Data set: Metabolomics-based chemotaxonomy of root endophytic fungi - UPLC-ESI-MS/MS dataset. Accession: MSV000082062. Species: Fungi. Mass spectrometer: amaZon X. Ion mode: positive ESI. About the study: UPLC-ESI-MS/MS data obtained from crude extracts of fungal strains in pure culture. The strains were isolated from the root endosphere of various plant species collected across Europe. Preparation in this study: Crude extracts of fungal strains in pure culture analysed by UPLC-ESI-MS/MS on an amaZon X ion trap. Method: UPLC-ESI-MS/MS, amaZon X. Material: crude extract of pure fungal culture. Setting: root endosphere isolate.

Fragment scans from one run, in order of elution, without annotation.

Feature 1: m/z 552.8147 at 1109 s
361.8978 100
362.8751 12
455.2022 8
471.6674 9
472.2508 8
474.7153 9
490.1051 11
490.4891 9
490.7296 9
491.0951 14
491.5378 14
492.0274 9
492.4240 16
492.8394 13
493.7180 12
497.2776 8
522.9856 12
523.5681 18

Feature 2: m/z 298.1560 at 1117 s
180.0325 51
279.2567 13
280.0590 100

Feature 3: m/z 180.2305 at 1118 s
120.1115 20
122.9711 41
148.1768 5
149.0533 15
151.9902 11
153.0129 100
154.1149 11
155.9281 17
158.8612 5
160.9604 48
161.9293 8
162.8762 28
163.9837 42

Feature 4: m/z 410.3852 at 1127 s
134.0879 6
162.0918 39
163.0789 6
190.0498 64
211.1248 7
269.1276 12
283.1832 100
284.2247 13
285.0548 5
288.2096 6
289.0971 20
321.0482 8
334.1412 6
336.0609 6
383.0250 11
387.0483 7
387.8835 7
393.2568 8

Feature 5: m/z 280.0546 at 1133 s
138.0744 5
148.0637 12
153.0355 12
180.0629 100
182.0354 16
200.9977 4
219.0744 9
220.0591 5
230.0998 5
245.1493 4
248.1205 6
249.0829 6
252.0364 5
258.0104 6
261.1097 4
262.0737 6
264.9752 5

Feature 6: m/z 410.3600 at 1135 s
162.0751 23
190.1034 53
191.0354 7
267.1383 6
269.1086 13
271.1233 5
283.1465 100
284.1887 23
289.0482 33
290.1528 5
321.0693 5
336.0961 9
383.0118 5
387.2072 8
388.0650 7
388.6647 6
389.6638 6
396.9723 5

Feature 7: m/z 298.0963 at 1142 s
180.0801 46
280.0562 100

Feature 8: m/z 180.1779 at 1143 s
110.1477 10
119.0791 6
120.0959 85
122.0201 8
123.9905 15
137.0219 16
140.9618 19
148.0240 7
148.1828 6
148.9894 7
150.9590 16
153.0338 59
153.9275 34
155.9184 12
160.9305 100
161.9489 29
163.9272 17
164.9903 15

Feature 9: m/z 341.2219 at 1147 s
107.0823 29
109.0285 27
111.1325 34
121.0794 26
124.0884 16
137.0395 49
151.0460 22
199.1783 19
200.1482 12
215.1082 19
230.0449 15
247.1231 12
265.2220 46
285.2062 100
286.0841 24
289.0529 12
293.8819 33
322.2328 31

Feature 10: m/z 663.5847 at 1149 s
495.2381 12
496.1497 5
551.2416 61
552.3147 19
553.2507 5
607.3070 100
608.3081 49
609.3802 11

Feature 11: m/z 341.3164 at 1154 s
109.1467 71
111.1110 52
117.0665 43
123.1191 100
151.1916 32
162.9978 30
173.1627 28
181.2094 39
251.1041 26
266.1952 30
269.9281 31
282.8967 24
285.1824 83
286.2491 22
288.1158 32
293.8489 32
309.3593 22
332.9909 23

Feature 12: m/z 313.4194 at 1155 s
109.1414 100
111.0799 20
119.1468 30
121.0392 21
123.1105 72
125.1476 17
131.1335 15
135.0842 18
137.0922 22
149.0530 20
151.1485 33
165.1118 41
188.9993 14
239.1171 51
257.1951 32
272.0226 21
296.1527 23
296.9008 20

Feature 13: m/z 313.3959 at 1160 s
111.1429 13
123.1522 22
136.9656 37
139.1052 16
151.1020 14
158.8657 21
173.1465 14
191.0532 11
215.0528 9
257.2303 100
277.7719 14
286.8679 24
290.8032 12
293.9913 9
295.0889 27
297.2101 15
299.1169 32
310.8031 9

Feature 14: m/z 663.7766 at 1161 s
495.2375 11
496.2021 8
551.2762 68
552.2724 36
553.2971 5
607.2811 100
608.2524 42
609.3436 9
